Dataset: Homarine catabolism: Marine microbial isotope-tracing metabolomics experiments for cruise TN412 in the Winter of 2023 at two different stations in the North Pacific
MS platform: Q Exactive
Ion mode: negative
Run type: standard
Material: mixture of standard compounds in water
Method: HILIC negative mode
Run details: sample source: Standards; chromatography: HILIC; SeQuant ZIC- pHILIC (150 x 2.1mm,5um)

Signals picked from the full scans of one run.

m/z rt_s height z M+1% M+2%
141.030 1097 6.5e4 - - -
224.094 1097 6.2e4 - - -
108.044 1097 6.2e4 - - -
207.088 1097 6.0e4 - - -
237.089 1097 5.8e4 - - -
153.030 1097 5.3e4 - - -
123.067 1097 4.5e4 - - -
69.016 1097 4.4e4 - - -
163.070 1097 4.2e4 - - -
124.014 1097 4.2e4 - - -
234.099 1097 4.1e4 - - -
61.001 1099 2.1e5 - - -
132.019 1099 8.8e4 - - -
199.073 1099 5.5e4 - - -
141.066 1099 5.5e4 - - -
190.062 1099 5.4e4 - - -
255.100 1099 5.3e4 - - -
135.038 1099 4.8e4 - - -
92.026 1099 4.7e4 - - -
115.050 1099 4.5e4 - - -
249.970 1099 4.5e4 - - -
178.073 1099 4.2e4 - - -
128.034 1099 4.0e4 - - -
186.078 1100 2.8e5 - - -
144.056 1100 2.5e5 - - -
134.071 1100 1.8e5 - - -
216.089 1100 1.6e5 - - -
190.073 1100 1.6e5 - - -
94.003 1100 1.3e5 - - -
94.040 1100 7.4e4 - - -
167.057 1100 5.5e4 - - -
85.003 1100 5.5e4 - - -
240.089 1100 5.4e4 - - -
197.083 1100 5.0e4 - - -
188.082 1100 4.7e4 - - -
169.051 1101 7.2e4 - - -
99.925 1101 4.6e4 - - -
157.011 1101 4.1e4 - - -
158.054 1102 5.1e4 - - -
61.017 1104 3.4e5 - - -
